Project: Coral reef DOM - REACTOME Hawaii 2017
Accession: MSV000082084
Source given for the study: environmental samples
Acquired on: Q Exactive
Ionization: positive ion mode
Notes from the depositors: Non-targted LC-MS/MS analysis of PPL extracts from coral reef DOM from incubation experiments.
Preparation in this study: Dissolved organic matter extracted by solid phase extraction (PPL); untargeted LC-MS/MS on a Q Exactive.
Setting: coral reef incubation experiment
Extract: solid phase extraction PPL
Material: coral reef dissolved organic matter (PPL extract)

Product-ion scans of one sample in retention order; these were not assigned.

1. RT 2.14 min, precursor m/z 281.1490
136.0756 = 0.01, 150.0551 = 0.02, 192.1023 = 0.01, 221.1287 = 0.01, 245.1283 = 0.32, 263.1050 = 0.01, 263.1387 = 0.24, 281.1492 = 1.00

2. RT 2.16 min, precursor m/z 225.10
149.0598 = 0.02, 151.0754 = 0.02, 162.0917 = 0.02, 179.0338 = 0.31, 180.0374 = 1.00, 180.0644 = 0.32, 194.1178 = 0.08, 196.0323 = 0.02
198.0486 = 0.02, 203.0620 = 0.06, 207.1134 = 0.02

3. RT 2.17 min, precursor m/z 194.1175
91.0542 = 0.03, 95.0491 = 0.02, 107.0492 = 0.04, 121.0648 = 0.42, 133.0647 = 0.02, 135.0440 = 0.19, 148.1121 = 0.04, 149.0598 = 0.59
151.0754 = 0.05, 163.0390 = 0.04, 167.0703 = 0.10, 176.1070 = 0.11, 194.1176 = 1.00

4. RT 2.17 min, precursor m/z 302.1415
91.0542 = 0.03, 105.0698 = 0.10, 133.0649 = 0.12, 151.0754 = 0.39, 165.0372 = 0.02, 167.0526 = 0.17, 177.1139 = 0.03, 194.1177 = 0.12
284.1311 = 1.00, 302.1413 = 0.16

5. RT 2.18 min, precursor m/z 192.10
91.0539 = 0.02, 93.0697 = 0.02, 119.0492 = 0.69, 119.9929 = 0.02, 123.1165 = 0.02, 123.9643 = 0.03, 133.0647 = 0.09, 137.0291 = 0.02
147.0439 = 0.17, 149.0598 = 0.14, 165.0547 = 0.51, 170.1073 = 0.17, 174.0908 = 0.06, 192.1016 = 1.00

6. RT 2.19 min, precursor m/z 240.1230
121.0648 = 0.14, 149.0598 = 0.04, 150.0630 = 0.04, 151.0756 = 0.03, 177.0546 = 0.26, 194.1175 = 0.07, 195.0652 = 0.16, 195.1210 = 0.25
208.1331 = 0.04, 222.0771 = 0.03, 222.1126 = 1.00, 240.1216 = 0.05

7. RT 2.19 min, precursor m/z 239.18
121.0648 = 0.07, 149.0598 = 0.18, 151.0753 = 0.03, 176.0165 = 0.13, 194.1176 = 1.00, 221.0744 = 0.11, 221.1648 = 0.02

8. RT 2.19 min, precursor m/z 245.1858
83.0857 = 0.04, 100.1121 = 0.94, 111.0440 = 0.02, 117.1386 = 0.08, 182.1537 = 0.02, 209.1649 = 0.23, 210.1488 = 0.04, 227.1755 = 0.10
245.1859 = 1.00

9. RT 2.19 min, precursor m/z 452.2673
223.1117 = 0.03, 251.1061 = 0.07, 253.1221 = 0.22, 285.1482 = 0.02, 294.1482 = 0.08, 296.1639 = 0.15, 326.1749 = 0.93, 328.1902 = 0.17
339.2075 = 0.10, 362.0574 = 0.22, 364.0737 = 0.04, 371.2331 = 1.00, 407.1148 = 0.09, 416.2895 = 0.06

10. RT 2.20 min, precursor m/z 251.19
117.0910 = 0.54, 119.0493 = 0.07, 147.0443 = 0.07, 163.0389 = 0.13, 163.0752 = 0.17, 165.0546 = 0.13, 175.1329 = 0.07, 178.0863 = 0.38
179.0340 = 0.21, 190.0860 = 0.05, 192.1019 = 0.86, 206.0812 = 1.00, 233.0918 = 0.17, 233.1288 = 0.18

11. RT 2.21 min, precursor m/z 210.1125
119.0492 = 0.05, 147.0439 = 0.06, 165.0547 = 1.00, 179.0337 = 0.03, 192.1019 = 0.48, 210.1125 = 0.22

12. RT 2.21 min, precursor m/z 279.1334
84.0444 = 0.03, 87.0916 = 0.02, 107.0491 = 0.20, 113.1073 = 0.16, 116.0707 = 0.04, 128.0705 = 0.02, 136.0753 = 0.03, 149.0235 = 0.05
156.0655 = 1.00, 173.0921 = 1.00, 173.1761 = 0.25, 219.0568 = 0.03, 261.1234 = 0.06, 279.1336 = 0.43

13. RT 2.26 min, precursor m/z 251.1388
117.0909 = 0.50, 147.0436 = 0.03, 151.0864 = 0.04, 163.0751 = 0.12, 165.0549 = 0.09, 175.1326 = 0.08, 178.0862 = 0.30, 179.0337 = 0.11
192.1018 = 0.64, 206.0811 = 0.60, 219.1128 = 0.03, 233.0919 = 0.03, 233.1275 = 0.13, 251.1390 = 1.00

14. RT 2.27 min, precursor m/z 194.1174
91.0542 = 0.04, 103.0542 = 0.02, 105.0699 = 0.07, 107.0492 = 0.05, 121.0648 = 0.46, 133.0647 = 0.06, 135.0440 = 0.17, 149.0598 = 0.62
151.0754 = 0.15, 162.0916 = 0.02, 163.0391 = 0.06, 167.0703 = 0.11, 176.1069 = 0.05, 194.1176 = 1.00

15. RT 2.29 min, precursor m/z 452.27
223.1112 = 0.02, 251.1068 = 0.07, 253.1225 = 0.22, 294.1494 = 0.05, 296.1634 = 0.16, 326.1747 = 0.87, 328.1897 = 0.14, 339.2072 = 0.08
362.0565 = 0.10, 371.2329 = 1.00, 407.1130 = 0.02, 416.2930 = 0.04

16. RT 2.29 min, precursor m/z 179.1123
134.0823 = 0.04, 148.0798 = 0.08, 157.0851 = 0.04, 165.0701 = 0.02, 166.0784 = 0.02, 167.0847 = 0.02, 170.1070 = 1.00

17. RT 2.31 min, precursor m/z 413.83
169.8959 = 0.05, 207.1501 = 0.05, 240.1108 = 0.09, 312.1588 = 0.34, 313.1624 = 1.00, 315.1748 = 0.05, 330.1701 = 0.12, 331.1725 = 0.51
333.0968 = 0.07, 358.2196 = 0.20, 361.0914 = 0.08, 376.2322 = 0.45, 379.1012 = 0.09

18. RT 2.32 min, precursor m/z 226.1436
91.0541 = 0.03, 105.0698 = 0.12, 133.0647 = 0.31, 151.0753 = 0.38, 163.0753 = 0.18, 181.0857 = 0.04, 208.1331 = 1.00, 226.1437 = 0.05

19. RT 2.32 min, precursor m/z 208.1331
79.0544 = 0.05, 91.0542 = 0.09, 103.0541 = 0.02, 105.0699 = 0.37, 133.0647 = 0.45, 151.0754 = 1.00, 163.0389 = 0.10, 163.0753 = 0.14
165.0909 = 0.03, 170.1071 = 0.02, 208.1332 = 0.60

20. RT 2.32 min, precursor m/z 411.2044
221.0972 = 0.03, 223.1121 = 0.03, 239.1067 = 0.13, 251.1062 = 0.04, 269.1167 = 0.02, 312.1587 = 1.00, 314.1750 = 0.04, 330.1696 = 0.54
357.2177 = 0.20, 375.2280 = 0.37

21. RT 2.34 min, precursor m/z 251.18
117.0911 = 0.25, 119.0491 = 0.08, 147.0442 = 0.07, 151.0389 = 0.04, 163.0389 = 0.04, 163.0760 = 0.06, 165.0544 = 0.15, 178.0862 = 0.43
179.0335 = 0.07, 192.1019 = 1.00, 206.0813 = 0.53, 233.0924 = 0.12, 233.1281 = 0.09, 251.1791 = 0.08

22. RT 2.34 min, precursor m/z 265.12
135.0440 = 0.02, 163.0390 = 0.09, 165.0546 = 0.02, 181.0495 = 0.13, 208.0968 = 1.00, 247.1069 = 0.03, 247.1443 = 0.02, 265.1183 = 0.27

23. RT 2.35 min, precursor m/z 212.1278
121.0647 = 0.14, 133.0648 = 0.03, 149.0597 = 0.49, 151.0755 = 0.07, 167.0707 = 0.11, 194.1176 = 1.00, 212.1286 = 0.07

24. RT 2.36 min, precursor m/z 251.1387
117.0910 = 0.23, 119.0492 = 0.07, 147.0437 = 0.07, 163.0390 = 0.04, 163.0758 = 0.05, 165.0546 = 0.14, 178.0862 = 0.44, 179.0338 = 0.08
181.0495 = 0.03, 192.1019 = 1.00, 194.0813 = 0.07, 206.0812 = 0.51, 233.1298 = 0.07, 251.1391 = 0.48

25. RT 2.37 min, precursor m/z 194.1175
79.0544 = 0.01, 91.0541 = 0.02, 95.0489 = 0.02, 105.0699 = 0.02, 107.0491 = 0.07, 121.0648 = 0.38, 133.0648 = 0.02, 135.0440 = 0.23
149.0597 = 0.54, 151.0753 = 0.06, 163.0389 = 0.06, 167.0703 = 0.10, 176.1069 = 0.04, 194.1175 = 1.00

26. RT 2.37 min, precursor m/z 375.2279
119.0491 = 0.10, 149.0596 = 0.10, 150.0911 = 0.45, 164.1071 = 0.46, 181.0857 = 0.25, 194.1174 = 0.78, 239.1073 = 0.18, 251.1082 = 0.04
298.1429 = 0.18, 312.1216 = 0.04, 312.1585 = 1.00, 330.1319 = 0.04, 330.1696 = 0.81, 357.2187 = 0.10

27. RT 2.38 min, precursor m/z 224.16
179.0339 = 1.00, 195.0289 = 0.02

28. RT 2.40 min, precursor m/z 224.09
179.0338 = 1.00, 195.0289 = 0.02, 224.0918 = 0.45

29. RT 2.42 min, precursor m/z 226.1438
91.0541 = 0.03, 105.0698 = 0.11, 121.0647 = 0.03, 133.0647 = 0.20, 149.0596 = 0.07, 151.0753 = 0.49, 163.0752 = 0.17, 181.0857 = 0.06
194.1174 = 0.16, 208.1331 = 1.00, 226.1434 = 0.05

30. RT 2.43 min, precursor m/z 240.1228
135.0438 = 0.02, 147.0439 = 0.02, 163.0389 = 0.10, 165.0546 = 0.21, 177.0545 = 0.05, 181.0494 = 0.15, 194.1173 = 0.02, 195.0651 = 0.62
195.1208 = 0.09, 208.0968 = 1.00, 222.1125 = 0.77, 240.1227 = 0.14

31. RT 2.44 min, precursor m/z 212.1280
121.0648 = 0.17, 149.0598 = 0.51, 151.0753 = 0.04, 167.0708 = 0.10, 180.1024 = 0.02, 194.1176 = 1.00, 212.1285 = 0.05

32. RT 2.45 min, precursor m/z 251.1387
117.0910 = 0.06, 119.0490 = 0.07, 146.0600 = 0.03, 147.0440 = 0.08, 149.0596 = 0.02, 165.0546 = 0.14, 178.0862 = 0.47, 192.1019 = 1.00
206.0812 = 0.34, 233.1284 = 0.05, 251.1389 = 0.24

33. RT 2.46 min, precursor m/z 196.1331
121.0647 = 0.40, 151.0753 = 1.00, 196.1331 = 0.21

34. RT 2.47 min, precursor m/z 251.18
117.0909 = 0.06, 119.0491 = 0.06, 146.0599 = 0.05, 147.0439 = 0.08, 165.0547 = 0.13, 178.0862 = 0.48, 192.1018 = 1.00, 206.0812 = 0.36
233.1288 = 0.04

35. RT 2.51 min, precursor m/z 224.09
119.0491 = 0.08, 147.0439 = 0.06, 149.0597 = 0.04, 165.0546 = 0.14, 179.0339 = 0.79, 192.1018 = 1.00, 224.0917 = 0.31

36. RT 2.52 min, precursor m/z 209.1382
75.0443 = 1.00, 91.0389 = 0.09, 93.0546 = 0.07, 97.0648 = 0.09, 99.0803 = 0.05, 115.0754 = 0.16, 117.0910 = 0.51, 119.0490 = 0.03
133.0859 = 0.34, 152.0787 = 0.06, 164.0423 = 0.10, 164.1069 = 0.08, 170.1069 = 0.12, 209.1401 = 0.09

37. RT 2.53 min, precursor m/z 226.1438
91.0541 = 0.03, 105.0699 = 0.11, 121.0284 = 0.03, 121.0647 = 0.04, 133.0648 = 0.19, 133.0858 = 0.03, 149.0597 = 0.11, 151.0754 = 0.51
163.0753 = 0.17, 181.0858 = 0.06, 194.1184 = 0.27, 208.1332 = 1.00, 209.1385 = 0.02, 226.1426 = 0.06

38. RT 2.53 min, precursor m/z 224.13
119.0491 = 0.09, 147.0439 = 0.06, 149.0596 = 0.03, 165.0546 = 0.13, 179.0338 = 0.16, 192.1017 = 1.00

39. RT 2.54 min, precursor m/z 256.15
89.0598 = 0.04, 121.0648 = 0.11, 133.0860 = 0.03, 149.0598 = 0.17, 165.0547 = 0.30, 179.0703 = 1.00, 181.0859 = 0.05, 192.1018 = 0.08
224.1282 = 0.29, 239.1488 = 0.03, 256.1533 = 0.04

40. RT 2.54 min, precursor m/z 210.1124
149.0598 = 0.07, 164.1071 = 0.03, 165.0547 = 1.00, 178.0862 = 0.04, 179.0703 = 0.29, 192.1019 = 0.03, 210.1124 = 0.17

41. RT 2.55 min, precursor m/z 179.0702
79.0545 = 0.09, 91.0543 = 0.38, 93.0698 = 0.15, 95.0491 = 0.12, 103.0544 = 0.11, 105.0699 = 0.22, 119.0492 = 0.30, 121.0648 = 0.14
135.0444 = 0.09, 147.0442 = 0.19, 149.0598 = 0.45, 161.0714 = 0.12, 165.0547 = 0.43, 179.0693 = 1.00

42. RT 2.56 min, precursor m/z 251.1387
117.0910 = 0.15, 119.0492 = 0.07, 147.0441 = 0.07, 149.0594 = 0.03, 163.0756 = 0.04, 165.0547 = 0.15, 178.0862 = 0.45, 179.0337 = 0.05
192.1019 = 1.00, 206.0268 = 0.02, 206.0813 = 0.47, 206.1174 = 0.02, 233.1271 = 0.06, 251.1390 = 0.34

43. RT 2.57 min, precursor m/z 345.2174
159.1171 = 0.03, 164.1071 = 0.03, 194.0805 = 0.03, 209.0960 = 0.03, 237.0909 = 0.78, 239.1061 = 0.03, 255.1015 = 0.04, 282.1483 = 1.00
300.1258 = 0.05, 300.1586 = 0.67, 327.2072 = 0.05, 345.2167 = 0.04

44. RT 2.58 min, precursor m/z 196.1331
105.0698 = 0.07, 119.0491 = 0.04, 133.0647 = 0.79, 151.0754 = 0.18, 178.1226 = 1.00, 196.1331 = 0.06

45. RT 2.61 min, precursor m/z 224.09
149.0596 = 0.15, 179.0349 = 0.04, 179.0699 = 1.00, 192.1015 = 0.09

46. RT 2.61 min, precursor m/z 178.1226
88.0216 = 0.08, 91.0539 = 0.09, 105.0702 = 0.13, 119.0492 = 0.34, 133.0648 = 0.54, 149.0588 = 0.02, 151.0752 = 0.09, 160.1124 = 0.03
165.0546 = 0.14, 178.1224 = 1.00

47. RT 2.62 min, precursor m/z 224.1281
149.0596 = 0.12, 179.0374 = 0.03, 179.0700 = 1.00, 192.1016 = 0.06, 224.1279 = 0.13

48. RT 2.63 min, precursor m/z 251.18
117.0910 = 0.18, 119.0492 = 0.07, 146.0596 = 0.04, 147.0441 = 0.07, 163.0748 = 0.04, 165.0548 = 0.13, 178.0863 = 0.48, 179.0346 = 0.05
192.1019 = 1.00, 206.0811 = 0.44, 233.0950 = 0.06, 233.1288 = 0.08, 251.1793 = 0.07

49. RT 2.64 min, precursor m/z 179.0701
83.0492 = 0.15, 91.0542 = 0.27, 93.0698 = 0.15, 95.0491 = 0.10, 103.0542 = 0.25, 105.0699 = 0.06, 108.0568 = 0.06, 119.0491 = 0.10
121.0648 = 0.16, 136.0519 = 0.09, 137.0597 = 0.24, 149.0598 = 0.40, 151.0754 = 0.07, 179.0703 = 1.00

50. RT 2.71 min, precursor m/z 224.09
93.0698 = 0.02, 119.0490 = 0.04, 147.0439 = 0.03, 149.0597 = 0.23, 165.0546 = 0.06, 167.0702 = 0.03, 179.0343 = 0.33, 179.0701 = 1.00
192.1017 = 0.48, 224.0923 = 0.14

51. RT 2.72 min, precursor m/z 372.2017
85.0284 = 0.07, 105.0699 = 0.04, 129.0546 = 0.02, 133.0648 = 0.08, 151.0754 = 0.21, 163.0752 = 0.06, 164.1071 = 0.19, 181.0854 = 0.03
194.1178 = 0.09, 208.1332 = 1.00, 226.1443 = 0.07, 282.1485 = 0.02, 337.0923 = 0.02

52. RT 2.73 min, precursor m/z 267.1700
147.0439 = 0.02, 165.0546 = 0.15, 177.0545 = 0.03, 194.1177 = 0.04, 195.0652 = 0.50, 222.1126 = 1.00, 240.1228 = 0.03, 267.1708 = 0.08

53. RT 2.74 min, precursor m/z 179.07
83.0491 = 0.07, 91.0543 = 0.28, 93.0699 = 0.27, 95.0490 = 0.15, 103.0541 = 0.14, 105.0695 = 0.04, 119.0485 = 0.08, 121.0647 = 0.13
137.0603 = 0.16, 149.0598 = 1.00, 151.0753 = 0.05, 165.0539 = 0.13, 167.0701 = 0.04, 179.0689 = 0.49

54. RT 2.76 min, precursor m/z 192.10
91.0541 = 0.06, 93.0698 = 0.02, 119.0491 = 0.64, 121.0645 = 0.03, 133.0645 = 0.04, 147.0440 = 0.25, 149.0598 = 0.16, 150.0911 = 0.03
165.0546 = 0.61, 170.1076 = 0.01, 192.1017 = 1.00

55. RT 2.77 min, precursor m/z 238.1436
84.0808 = 0.22, 102.0913 = 0.21, 105.0697 = 0.01, 107.0490 = 0.01, 133.0647 = 0.02, 149.0598 = 0.02, 165.0545 = 0.01, 175.0753 = 0.09
177.1146 = 0.01, 178.1225 = 0.02, 193.0491 = 0.01, 194.1172 = 0.01, 220.1333 = 0.03, 238.1437 = 1.00

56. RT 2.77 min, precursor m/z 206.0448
132.0444 = 0.04, 178.0498 = 0.98, 188.1064 = 0.04, 206.0448 = 1.00

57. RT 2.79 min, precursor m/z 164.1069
91.0541 = 0.23, 119.0490 = 1.00, 121.0646 = 0.04, 137.0596 = 0.26, 164.1069 = 0.45

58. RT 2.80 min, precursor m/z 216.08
125.0152 = 0.03, 153.0102 = 0.17, 155.0258 = 0.02, 171.0207 = 0.16, 184.9597 = 0.02, 198.0680 = 1.00, 216.0789 = 0.05

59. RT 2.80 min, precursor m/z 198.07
91.0542 = 0.03, 119.0492 = 0.14, 120.0525 = 0.18, 121.0551 = 0.21, 137.0596 = 0.03, 138.0633 = 0.04, 139.0656 = 0.05, 153.0102 = 0.07
153.0807 = 0.03, 164.1071 = 0.29, 165.1105 = 0.18, 166.1133 = 1.00, 171.0207 = 0.07, 198.0676 = 0.10

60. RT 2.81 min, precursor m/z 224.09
93.0698 = 0.03, 119.0491 = 0.05, 147.0440 = 0.03, 149.0597 = 0.36, 165.0546 = 0.09, 167.0702 = 0.05, 179.0340 = 0.66, 179.0701 = 1.00
192.1018 = 0.62, 224.0921 = 0.27

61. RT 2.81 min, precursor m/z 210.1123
147.0439 = 0.08, 151.0753 = 0.02, 165.0546 = 1.00, 165.0909 = 0.02, 192.1018 = 0.95, 210.1124 = 0.19

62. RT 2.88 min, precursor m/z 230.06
124.0869 = 0.03, 166.9892 = 0.03, 185.0000 = 0.47, 212.0473 = 1.00, 230.0579 = 0.25

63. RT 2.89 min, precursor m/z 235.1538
83.0492 = 1.00, 85.0648 = 0.06, 87.0442 = 0.09, 101.0597 = 0.12, 127.0753 = 0.04, 129.0909 = 0.04, 141.0912 = 0.13, 159.1015 = 0.06
179.1061 = 0.03, 217.0974 = 0.03, 217.1338 = 0.03

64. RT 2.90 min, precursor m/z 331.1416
117.0910 = 0.14, 120.9954 = 0.22, 139.0060 = 1.00, 157.0166 = 0.11, 179.0369 = 0.02, 197.0477 = 0.16, 215.0586 = 0.02, 244.0143 = 0.02
286.0623 = 0.04

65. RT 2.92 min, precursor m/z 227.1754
83.0855 = 0.04, 100.1119 = 1.00, 209.1647 = 0.30, 227.1752 = 0.38

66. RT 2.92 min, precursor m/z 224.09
93.0698 = 0.03, 119.0490 = 0.05, 147.0441 = 0.03, 149.0597 = 0.38, 165.0546 = 0.07, 167.0701 = 0.05, 179.0340 = 0.70, 179.0701 = 1.00
192.1018 = 0.60, 193.0495 = 0.04, 224.0921 = 0.30

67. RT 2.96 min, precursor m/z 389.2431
193.1010 = 0.03, 211.1114 = 0.03, 221.0961 = 0.05, 223.1118 = 0.07, 239.1065 = 0.15, 251.1064 = 0.13, 253.1216 = 0.03, 269.1171 = 0.03
312.1587 = 1.00, 314.1742 = 0.06, 326.1747 = 0.18, 344.1858 = 0.20, 357.2174 = 0.20, 371.2325 = 0.03

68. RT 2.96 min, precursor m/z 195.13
151.0753 = 0.03, 170.1069 = 1.00

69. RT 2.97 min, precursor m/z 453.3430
100.1120 = 0.36, 209.1649 = 0.23, 227.1754 = 1.00

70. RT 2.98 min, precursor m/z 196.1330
84.0808 = 0.22, 102.0912 = 0.27, 104.0573 = 0.01, 105.0698 = 0.06, 107.0490 = 0.03, 119.0490 = 0.04, 133.0647 = 0.18, 137.0597 = 0.01
148.0796 = 0.01, 151.0752 = 0.01, 164.1069 = 0.11, 171.1100 = 0.01, 178.1225 = 0.04, 196.1331 = 1.00

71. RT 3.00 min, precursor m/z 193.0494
79.0543 = 0.09, 91.0542 = 0.14, 95.0492 = 0.05, 107.0491 = 0.38, 117.0910 = 0.08, 119.0491 = 0.05, 127.0392 = 0.07, 135.0441 = 0.29
163.0389 = 0.08, 165.0547 = 0.08, 170.1069 = 0.05, 173.1765 = 0.06, 178.0262 = 0.06, 193.0496 = 1.00

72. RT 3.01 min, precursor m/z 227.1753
83.0856 = 0.04, 100.1120 = 1.00, 209.1648 = 0.34, 227.1754 = 0.45

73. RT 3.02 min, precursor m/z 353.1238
139.0729 = 0.02, 157.0835 = 0.01, 160.9880 = 0.02, 178.9986 = 0.04, 197.1148 = 0.12, 213.1099 = 0.01, 215.1256 = 0.11, 237.0399 = 0.02
255.1565 = 0.31, 266.8659 = 0.03, 295.0813 = 0.01, 311.9246 = 0.01, 335.1209 = 0.01, 353.1244 = 1.00

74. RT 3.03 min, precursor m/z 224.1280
84.0808 = 1.00, 85.0886 = 0.04, 86.0964 = 0.05, 102.0912 = 0.87, 105.0698 = 0.06, 133.0647 = 0.12, 149.0597 = 0.15, 151.0752 = 0.05
165.0547 = 0.03, 177.0907 = 0.04, 178.1226 = 0.04, 179.0702 = 0.37, 192.1018 = 0.18, 215.1411 = 0.24

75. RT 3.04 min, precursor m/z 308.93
117.0911 = 0.03, 262.8699 = 0.32, 263.8732 = 1.00, 264.0856 = 0.02, 291.0967 = 0.09, 291.1331 = 0.06, 308.9305 = 0.12

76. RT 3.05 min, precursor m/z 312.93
120.9956 = 0.03, 139.0059 = 0.11, 266.8657 = 0.34, 267.8691 = 1.00, 312.9270 = 0.14

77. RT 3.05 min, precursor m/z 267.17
75.0442 = 0.06, 105.0698 = 0.08, 117.0911 = 0.08, 133.0648 = 0.21, 151.0753 = 0.50, 162.0912 = 0.07, 163.0753 = 0.21, 177.0547 = 0.05
194.1176 = 0.88, 208.1332 = 0.45, 222.1125 = 1.00, 235.1440 = 0.27, 249.1593 = 0.07, 267.1707 = 0.29

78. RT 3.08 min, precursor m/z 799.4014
102.0912 = 0.03, 197.1150 = 0.05, 255.1573 = 0.11, 353.1240 = 1.00, 447.2852 = 0.26

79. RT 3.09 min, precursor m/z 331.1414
115.0753 = 0.02, 117.0910 = 0.29, 120.9954 = 0.24, 139.0059 = 1.00, 157.0166 = 0.18, 179.0373 = 0.02, 197.0478 = 0.19, 215.0583 = 0.02

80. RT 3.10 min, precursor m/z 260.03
168.9646 = 0.05, 196.9595 = 0.25, 198.9752 = 0.03, 214.9701 = 0.10, 242.0173 = 1.00, 260.0276 = 0.08

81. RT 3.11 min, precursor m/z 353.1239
139.0730 = 0.02, 157.0835 = 0.01, 160.9880 = 0.02, 178.9984 = 0.03, 197.1148 = 0.11, 215.1255 = 0.10, 237.0402 = 0.02, 255.1565 = 0.31
271.1518 = 0.01, 335.1177 = 0.01, 353.1243 = 1.00

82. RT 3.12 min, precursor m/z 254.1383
179.0702 = 1.00, 208.1331 = 0.05, 209.0808 = 0.69, 254.1384 = 0.36

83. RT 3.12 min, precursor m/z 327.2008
75.0443 = 0.07, 81.0700 = 0.08, 83.0492 = 1.00, 85.0648 = 0.07, 87.0441 = 0.33, 99.0440 = 0.16, 101.0597 = 0.24, 127.0753 = 0.19
129.0909 = 0.11, 141.0910 = 0.16, 145.0860 = 0.06, 157.0859 = 0.09, 159.1016 = 0.15, 327.2018 = 0.17

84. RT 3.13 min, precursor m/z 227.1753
83.0856 = 0.04, 100.1120 = 1.00, 139.0864 = 0.02, 152.0789 = 0.02, 195.1210 = 0.04, 209.1369 = 0.05, 209.1649 = 0.33, 227.1755 = 0.45

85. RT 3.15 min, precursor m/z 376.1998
117.0908 = 0.05, 120.9952 = 0.13, 139.0059 = 1.00, 157.0164 = 0.09, 197.0478 = 0.52, 215.0576 = 0.03, 255.0894 = 0.12, 313.1250 = 0.05
323.1104 = 0.07, 331.1404 = 0.22, 341.0849 = 0.04, 341.1230 = 0.04, 358.1380 = 0.04, 359.1276 = 0.03

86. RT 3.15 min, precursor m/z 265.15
91.0542 = 0.04, 119.0491 = 0.03, 177.0546 = 1.00, 192.1018 = 0.05, 220.0969 = 0.94, 233.1282 = 0.07, 247.1440 = 0.07

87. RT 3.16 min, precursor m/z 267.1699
75.0443 = 0.14, 105.0699 = 0.07, 117.0909 = 0.11, 133.0647 = 0.18, 133.0858 = 0.07, 151.0755 = 0.35, 163.0753 = 0.16, 177.0545 = 0.05
194.1176 = 0.62, 208.1333 = 0.34, 222.1127 = 1.00, 235.1441 = 0.23, 249.1246 = 0.06, 267.1710 = 0.32

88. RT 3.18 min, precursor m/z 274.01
210.9383 = 0.03, 228.9496 = 0.57, 255.9966 = 1.00, 274.0070 = 0.31

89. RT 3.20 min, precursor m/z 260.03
100.1120 = 0.51, 101.1154 = 0.40, 111.0440 = 0.04, 112.0474 = 0.03, 118.1422 = 0.03, 168.9648 = 0.04, 196.9596 = 0.17, 210.1682 = 0.22
211.1525 = 0.05, 214.9521 = 0.14, 214.9705 = 0.16, 228.1788 = 0.10, 242.0175 = 1.00, 260.0288 = 0.05

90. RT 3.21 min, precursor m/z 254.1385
121.0648 = 0.12, 149.0599 = 0.02, 151.0754 = 0.04, 177.0546 = 0.24, 179.0703 = 0.87, 195.0651 = 0.14, 196.0685 = 0.03, 208.0970 = 0.02
208.1331 = 0.06, 209.0811 = 0.62, 209.1345 = 0.02, 222.1125 = 1.00, 254.1381 = 0.32

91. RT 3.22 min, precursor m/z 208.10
75.0443 = 0.03, 87.0805 = 0.03, 97.0648 = 0.25, 115.0753 = 1.00, 117.0909 = 0.10, 151.0753 = 0.06, 163.0390 = 0.18, 191.1277 = 0.07
208.0968 = 0.07
